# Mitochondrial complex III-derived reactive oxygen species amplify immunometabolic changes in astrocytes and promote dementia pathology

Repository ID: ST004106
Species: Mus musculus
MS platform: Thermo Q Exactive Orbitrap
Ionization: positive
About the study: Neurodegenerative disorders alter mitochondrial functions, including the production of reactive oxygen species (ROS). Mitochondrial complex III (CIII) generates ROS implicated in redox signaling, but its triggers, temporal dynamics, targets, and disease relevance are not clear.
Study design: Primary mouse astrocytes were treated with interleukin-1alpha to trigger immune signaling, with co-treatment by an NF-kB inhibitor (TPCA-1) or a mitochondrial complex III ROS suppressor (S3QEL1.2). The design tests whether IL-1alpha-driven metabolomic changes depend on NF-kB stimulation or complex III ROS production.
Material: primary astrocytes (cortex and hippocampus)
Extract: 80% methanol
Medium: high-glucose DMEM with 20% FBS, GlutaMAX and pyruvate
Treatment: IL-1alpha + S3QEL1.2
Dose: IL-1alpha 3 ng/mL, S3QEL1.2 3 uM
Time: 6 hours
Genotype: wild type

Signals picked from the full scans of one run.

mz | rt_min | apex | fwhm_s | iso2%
454.328 | 2.40 | 5.1e4 | 23 | -
504.307 | 2.40 | 5.1e4 | 19 | -
356.279 | 2.40 | 4.1e4 | 15 | -
842.585 | 2.40 | 3.9e4 | 33 | -
237.874 | 2.40 | 3.9e4 | 25 | -
300.201 | 2.42 | 4.7e5 | 11 | -
283.175 | 2.42 | 1.6e5 | 11 | -
368.279 | 2.42 | 1.5e5 | 16 | -
246.242 | 2.42 | 1.0e5 | 22 | -
298.274 | 2.42 | 8.4e4 | 19 | -
204.113 | 2.42 | 5.7e4 | 14 | -
524.274 | 2.42 | 4.0e4 | 16 | -
745.592 | 2.42 | 3.1e4 | 7 | -
416.336 | 2.44 | 2.0e5 | 23 | -
343.295 | 2.44 | 1.5e5 | 18 | -
279.091 | 2.44 | 9.1e4 | 12 | -
148.097 | 2.44 | 5.8e4 | 67 | -
209.138 | 2.44 | 4.9e4 | 11 | -
215.157 | 2.44 | 4.3e4 | 67 | -
338.260 | 2.44 | 3.9e4 | 11 | -
470.383 | 2.44 | 3.2e4 | 11 | -
344.279 | 2.46 | 2.5e5 | 20 | -
606.342 | 2.46 | 6.1e4 | 14 | -
179.128 | 2.46 | 5.6e4 | 10 | -
798.539 | 2.46 | 4.7e4 | 25 | -
590.311 | 2.46 | 3.6e4 | 10 | -
452.277 | 2.46 | 3.4e4 | 21 | -
454.292 | 2.48 | 1.9e5 | 21 | -
342.263 | 2.48 | 1.3e5 | 16 | -
88.076 | 2.48 | 1.2e5 | 19 | -
147.076 | 2.48 | 5.1e4 | 63 | -
536.165 | 2.48 | 3.2e4 | 40 | -
239.148 | 2.50 | 5.1e5 | 10 | -
256.175 | 2.50 | 3.5e5 | 10 | -
272.131 | 2.50 | 2.6e5 | 14 | -
414.321 | 2.50 | 2.5e5 | 21 | -
100.112 | 2.50 | 7.9e4 | 24 | -
120.055 | 2.50 | 6.4e4 | 84 | -
318.279 | 2.50 | 4.6e4 | 20 | -
412.305 | 2.52 | 5.9e4 | 16 | -
100.076 | 2.55 | 4.0e5 | 14 | -
348.325 | 2.55 | 7.0e4 | 28 | -
331.204 | 2.57 | 2.4e5 | 14 | -
302.305 | 2.57 | 5.9e4 | 29 | -
192.159 | 2.57 | 3.5e4 | 10 | -
353.186 | 2.57 | 3.2e4 | 9 | -
155.118 | 2.59 | 6.0e4 | 70 | -
174.149 | 2.59 | 4.6e4 | 17 | -
156.077 | 2.59 | 4.6e4 | 65 | -
144.048 | 2.61 | 3.2e4 | 8 | -
500.303 | 2.65 | 1.5e5 | 18 | -
212.149 | 2.65 | 1.3e5 | 9 | -
204.105 | 2.65 | 8.7e4 | 10 | -
522.286 | 2.65 | 8.2e4 | 18 | -
387.293 | 2.65 | 7.0e4 | 18 | -
217.104 | 2.65 | 6.6e4 | 9 | -
526.313 | 2.65 | 5.8e4 | 29 | -
185.128 | 2.65 | 5.7e4 | 9 | -
305.127 | 2.65 | 3.9e4 | 6 | -
228.232 | 2.65 | 3.6e4 | 36 | -
517.330 | 2.67 | 4.2e5 | 18 | -
388.305 | 2.67 | 1.8e5 | 20 | -
464.282 | 2.67 | 1.5e5 | 18 | -
482.294 | 2.67 | 8.8e4 | 20 | -
524.298 | 2.67 | 7.9e4 | 26 | -
316.248 | 2.69 | 8.8e4 | 17 | -
112.076 | 2.69 | 3.6e4 | 50 | -
591.466 | 2.69 | 3.3e4 | 26 | -
386.289 | 2.72 | 2.7e5 | 19 | -
384.274 | 2.72 | 9.1e4 | 18 | -
152.070 | 2.72 | 4.0e4 | 47 | -
152.082 | 2.72 | 3.3e4 | 17 | -
218.211 | 2.72 | 3.2e4 | 17 | -
138.091 | 2.74 | 4.5e4 | 33 | -
104.107 | 2.76 | 7.7e4 | 32 | -
172.097 | 2.76 | 6.9e4 | 13 | -
239.079 | 2.76 | 4.1e4 | 10 | -
314.232 | 2.78 | 6.5e4 | 16 | -
302.232 | 2.80 | 3.3e4 | 13 | -
353.047 | 2.82 | 1.8e5 | 12 | -
190.144 | 2.82 | 8.5e4 | 13 | -
134.081 | 2.85 | 5.7e4 | 9 | -
100.039 | 2.87 | 4.1e4 | 50 | -
360.274 | 2.89 | 2.7e5 | 10 | -
267.145 | 2.89 | 1.0e5 | 9 | -
300.216 | 2.89 | 6.5e4 | 8 | -
198.185 | 2.89 | 4.4e4 | 8 | -
245.186 | 2.89 | 4.0e4 | 7 | -
302.214 | 2.89 | 3.7e4 | 8 | -
86.024 | 2.89 | 3.1e4 | 28 | -
288.216 | 2.91 | 3.2e5 | 8 | -
320.294 | 2.91 | 3.1e5 | 22 | -
266.172 | 2.91 | 2.9e5 | 7 | -
168.123 | 2.91 | 2.5e5 | 5 | -
302.243 | 2.91 | 2.2e5 | 7 | -
358.258 | 2.91 | 1.7e5 | 9 | -
173.078 | 2.91 | 1.3e5 | 5 | -
207.078 | 2.91 | 6.0e4 | 42 | -
190.089 | 2.91 | 5.9e4 | 5 | -
432.310 | 2.93 | 1.9e5 | 12 | -
